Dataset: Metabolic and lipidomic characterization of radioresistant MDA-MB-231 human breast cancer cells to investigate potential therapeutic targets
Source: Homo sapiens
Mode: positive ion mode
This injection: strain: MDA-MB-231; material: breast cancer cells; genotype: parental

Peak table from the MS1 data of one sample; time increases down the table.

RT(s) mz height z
104 730.5 1.8e4 1
104 828.7 1.8e4 -
104 641.1 1.6e4 -
104 799.9 2.8e4 -
104 684.1 2.6e4 -
104 815.3 2.1e4 -
104 773.4 1.9e4 -
104 807.5 1.7e4 -
104 607.2 1.7e4 -
104 721.1 1.7e4 -
104 590.4 1.7e4 -
104 565.3 1.7e4 -
104 774.2 1.6e4 -
105 896.0 3.0e4 -
105 783.5 2.3e4 -
105 782.9 3.1e4 -
105 585.1 2.9e4 -
105 814.9 2.3e4 -
105 984.3 2.2e4 -
105 774.8 2.1e4 -
105 825.1 2.0e4 1
105 799.5 1.8e4 -
105 799.3 1.8e4 -
105 1032.9 1.8e4 -
105 596.9 1.8e4 -
105 1035.6 2.4e4 -
105 748.5 2.1e4 -
105 616.7 1.8e4 1
105 590.9 1.7e4 -
105 668.2 1.6e4 -
105 580.0 2.5e4 -
105 987.4 2.2e4 -
105 592.2 2.2e4 -
105 840.6 2.1e4 -
105 747.5 1.9e4 -
105 907.2 1.6e4 -
105 1014.3 2.8e4 -
105 575.8 1.9e4 -
105 601.0 1.8e4 -
105 640.9 1.6e4 -
105 895.2 2.5e4 -
105 768.5 2.5e4 1
105 685.1 2.3e4 -
105 799.0 2.3e4 -
105 680.0 2.0e4 -
105 686.1 2.1e4 -
105 1168.1 1.9e4 -
105 796.8 1.8e4 -
105 1027.5 1.8e4 -
105 807.3 1.7e4 -
105 836.2 2.1e4 -
105 896.9 2.0e4 -
105 831.1 1.7e4 -
105 835.3 1.7e4 -
105 1015.4 1.7e4 -
105 794.9 1.6e4 -
106 832.1 2.1e4 -
106 612.0 2.1e4 -
106 585.6 2.0e4 -
106 943.9 1.8e4 -
106 744.4 1.7e4 -
106 782.7 2.9e4 -
106 594.0 2.5e4 -
106 550.9 1.6e4 -
106 985.5 2.3e4 -
106 823.2 1.9e4 -
106 794.5 1.7e4 -
106 1069.8 1.6e4 -
106 812.6 2.4e4 1
106 612.7 1.7e4 -
106 1039.0 1.7e4 -
106 811.0 1.6e4 -
106 796.3 2.3e4 -
106 616.5 1.9e4 -
106 598.8 1.8e4 -
106 522.1 1.8e4 -
106 960.6 1.6e4 -
106 586.3 1.6e4 -
106 798.9 1.6e4 -
106 1014.1 2.6e4 1
106 564.2 2.5e4 -
106 809.2 2.1e4 -
106 595.9 2.0e4 -
106 812.8 1.7e4 -
106 768.6 1.6e4 -
106 1169.3 2.0e4 1
106 805.5 1.9e4 -
106 1041.7 1.9e4 -
106 945.1 1.8e4 -
106 784.2 3.1e4 -
106 797.5 1.9e4 -
106 686.3 1.9e4 -
106 793.3 1.8e4 -
106 640.6 1.7e4 -
106 1034.2 1.7e4 -
106 533.1 1.6e4 -
107 608.7 3.0e4 -
107 769.5 2.0e4 -
107 774.6 1.9e4 -
107 504.6 1.6e4 -
107 1013.7 3.1e4 -
107 687.3 2.1e4 -
107 1043.9 1.9e4 -
107 508.8 1.8e4 -
107 824.2 1.7e4 -
107 842.8 1.6e4 -
107 617.7 1.6e4 -
107 677.1 1.6e4 -
107 1057.2 2.2e4 -
107 577.1 2.2e4 -
107 744.5 2.2e4 -
107 848.3 1.8e4 1
107 831.1 1.7e4 -
107 749.5 1.6e4 -
107 703.5 2.7e4 -
107 684.3 2.2e4 -
107 706.5 2.1e4 1
107 590.8 1.9e4 -
107 685.4 1.9e4 -
107 810.4 1.9e4 -
107 747.5 1.9e4 -
107 828.3 1.8e4 -
107 897.9 1.6e4 -
107 759.7 3.3e4 -
107 759.6 3.3e4 -
107 565.0 1.9e4 -
107 627.0 1.8e4 -
107 537.2 1.8e4 -
107 730.5 1.7e4 -
107 763.5 1.6e4 1
107 818.1 3.0e4 -
107 757.9 2.3e4 -
107 704.5 2.1e4 -
107 1170.5 1.8e4 -
107 599.9 1.6e4 -
107 576.5 2.5e4 -
107 615.0 2.0e4 -
107 719.6 1.8e4 -
107 820.4 3.2e4 1
107 1014.7 1.9e4 -
107 824.6 1.8e4 -
107 750.3 1.6e4 -
107 811.9 1.9e4 -
107 522.7 1.9e4 -
107 806.6 1.8e4 -
107 772.7 1.7e4 -
107 617.0 1.6e4 -
108 1027.5 2.2e4 -
108 835.1 2.1e4 -
108 798.4 2.1e4 -
108 611.7 2.1e4 -
108 832.0 2.7e4 -
108 1007.4 2.1e4 -
108 790.9 1.7e4 -
108 834.8 1.8e4 -
108 624.2 1.7e4 -
108 676.1 1.7e4 -
108 578.9 3.3e4 1
108 703.9 2.1e4 -
108 735.6 2.0e4 -
108 794.5 2.0e4 -
108 640.3 1.9e4 -
108 811.6 1.9e4 -
108 1043.3 1.6e4 -
108 508.7 2.8e4 -
108 821.1 2.4e4 1
108 584.7 2.3e4 -
108 1043.6 2.2e4 -
108 910.1 1.7e4 -
108 1040.2 1.7e4 -
108 522.5 1.7e4 -
108 680.1 1.7e4 -
108 796.8 2.4e4 -
108 815.3 2.2e4 -
108 833.0 2.2e4 -
108 825.3 2.2e4 -
108 623.8 1.9e4 -
108 616.8 1.8e4 -
108 598.9 1.7e4 -
108 1170.5 1.9e4 -
108 1033.7 1.8e4 -
108 1168.5 1.8e4 -
108 776.0 1.7e4 -
108 564.1 2.7e4 -
108 1035.0 2.2e4 -
108 747.7 2.0e4 -
108 894.9 1.9e4 -
108 679.5 1.8e4 -
108 944.0 1.7e4 -
109 1013.8 3.0e4 -
109 768.6 2.8e4 1
109 1039.5 2.2e4 -
109 1031.0 2.2e4 -
109 686.1 2.0e4 -
109 600.6 1.8e4 -
109 752.3 1.6e4 -
109 821.4 2.4e4 -
109 985.3 2.1e4 -
109 731.9 2.0e4 -
109 563.8 1.9e4 -
109 1033.1 1.8e4 -
109 613.0 1.7e4 -
109 614.6 1.7e4 -
109 1032.8 1.7e4 -
109 584.9 1.6e4 -
109 611.4 2.8e4 -
109 776.7 2.4e4 -
109 1169.4 2.2e4 -
109 607.8 1.8e4 -
109 784.0 1.8e4 -
109 625.0 1.7e4 -
109 1036.0 2.7e4 -
109 1036.4 2.5e4 -
109 585.1 2.5e4 -
109 790.4 2.3e4 -
109 1070.0 1.7e4 1
109 983.4 1.6e4 1
109 814.9 2.2e4 -
109 608.4 2.2e4 -
109 1157.2 2.0e4 -
109 1038.0 1.9e4 -
109 807.9 1.9e4 -
109 580.3 1.7e4 -
109 823.8 1.7e4 -
109 945.1 1.6e4 -
109 776.3 1.6e4 1
109 817.1 3.1e4 -
109 706.5 2.7e4 -
109 895.2 2.6e4 -
109 816.5 2.4e4 -
109 1168.7 2.0e4 -
109 763.4 1.8e4 1
109 795.7 2.2e4 -
109 825.3 2.0e4 -
109 834.0 1.8e4 -
109 522.9 1.8e4 -
109 627.8 1.8e4 -
109 809.5 1.6e4 -
109 615.0 1.7e4 -
110 834.8 1.6e4 -
110 812.5 2.0e4 -
110 792.4 1.8e4 -
110 705.3 1.7e4 -
110 746.5 3.2e4 -
110 532.4 2.8e4 -
110 1030.1 2.6e4 -
110 596.7 2.0e4 -
110 688.5 1.8e4 -
110 780.5 1.8e4 1
110 684.5 1.6e4 -
110 1037.2 1.7e4 -
110 613.3 1.6e4 -
111 611.1 3.1e4 -
111 806.3 2.5e4 1
111 824.4 2.1e4 -
111 986.1 1.8e4 -
111 533.0 1.7e4 -
111 808.4 3.2e4 -
111 783.6 2.7e4 -
111 537.2 1.8e4 -
111 680.0 1.8e4 -
111 1034.4 1.6e4 -
111 585.2 2.3e4 -
111 820.8 2.0e4 -
111 1014.7 2.8e4 1
111 1069.6 1.6e4 1
112 817.2 3.0e4 -
112 747.4 2.4e4 -
112 576.0 2.2e4 -
112 985.4 2.1e4 -
112 719.9 2.1e4 -
112 1055.8 1.9e4 -
112 757.6 1.7e4 -
112 565.0 1.6e4 -
112 610.1 2.7e4 -
112 774.3 2.3e4 -
112 687.0 2.3e4 -
112 748.5 2.2e4 -
112 625.0 2.1e4 -
112 670.9 1.9e4 -
112 780.4 1.8e4 -
112 707.4 1.8e4 -
112 579.5 1.7e4 -
112 759.9 3.1e4 -
112 704.5 2.3e4 -
112 815.0 2.3e4 -
112 1169.3 2.1e4 1
112 504.7 2.0e4 -
112 794.8 1.9e4 -
112 823.4 1.8e4 -
112 1042.4 1.6e4 1
112 522.8 2.0e4 -
112 508.7 2.0e4 -
112 614.9 1.9e4 -
112 986.1 2.2e4 -
112 772.8 2.2e4 -
112 1036.4 2.2e4 -
112 686.1 1.9e4 -
112 843.8 1.6e4 -
112 706.5 2.5e4 1
112 596.0 2.5e4 -
112 684.1 2.4e4 -
112 565.2 2.0e4 1
112 799.9 1.9e4 -
112 821.0 1.8e4 -
112 733.6 2.8e4 -
112 815.5 2.2e4 -
112 718.9 2.2e4 -
112 895.1 2.1e4 -
112 676.9 1.7e4 -
112 1008.3 1.7e4 -
113 759.3 3.3e4 -
113 790.2 2.3e4 -
113 609.9 2.3e4 -
113 810.8 2.1e4 -
113 820.8 2.1e4 -
113 772.5 2.0e4 -
113 813.5 1.8e4 -
113 480.6 1.8e4 -
113 625.2 1.6e4 -
113 1037.6 1.6e4 1
113 800.1 2.9e4 -
113 817.5 2.5e4 -
113 795.6 2.0e4 -
113 822.9 2.0e4 -
113 735.6 1.8e4 -
113 735.4 1.6e4 -
113 680.2 1.6e4 -
113 1033.7 2.2e4 -
113 814.3 1.8e4 -
113 744.7 1.7e4 -
113 808.5 2.7e4 -
113 754.6 2.1e4 -
113 834.0 1.9e4 -
113 733.2 1.9e4 -
113 806.2 1.9e4 -
113 824.1 1.9e4 -
113 508.8 1.8e4 -
113 734.1 2.1e4 -
113 894.8 1.7e4 -
113 1168.1 1.9e4 -
113 797.7 1.9e4 -
113 1043.7 1.8e4 -
113 812.8 1.8e4 -
113 591.8 1.8e4 -
113 704.0 1.7e4 -
113 920.1 1.6e4 -
113 759.7 2.9e4 -
113 1168.3 2.0e4 -
113 685.3 1.9e4 -
113 598.1 1.7e4 -
113 748.7 1.7e4 -
113 687.7 1.6e4 -
113 1028.3 1.6e4 -
113 609.4 2.9e4 -
113 1035.5 2.7e4 -
113 810.5 2.5e4 -
113 612.1 2.3e4 -
113 774.7 2.2e4 -
113 608.2 1.9e4 -
113 504.6 1.8e4 -
113 984.4 1.7e4 -
113 1044.2 1.7e4 -
114 734.5 3.5e4 -
114 757.8 2.5e4 -
114 592.2 2.3e4 -
114 833.6 2.2e4 -
114 718.2 2.1e4 -
114 1056.0 1.8e4 1
114 960.0 1.7e4 -
114 820.1 3.3e4 -
114 532.1 3.1e4 1
114 1015.2 1.8e4 -
114 562.6 1.8e4 -
114 685.5 1.7e4 -
114 611.1 3.3e4 -
114 775.0 2.3e4 -
114 986.3 2.0e4 -
114 684.0 1.9e4 -
114 721.6 1.8e4 -
114 595.9 2.2e4 -
114 504.6 2.2e4 -
114 627.3 2.0e4 -
114 679.9 1.6e4 -
114 746.5 3.4e4 -
114 795.5 2.0e4 -
114 687.1 1.6e4 -
114 746.3 2.7e4 -
114 685.0 2.2e4 -
114 748.2 1.9e4 -
114 987.3 1.8e4 -
114 1071.1 1.8e4 -
114 584.7 1.7e4 -
114 601.0 1.7e4 -
114 836.5 1.6e4 -
114 1042.7 2.0e4 -
114 1040.0 1.8e4 -
114 508.6 2.6e4 -
114 813.0 2.3e4 -
114 590.8 1.7e4 -
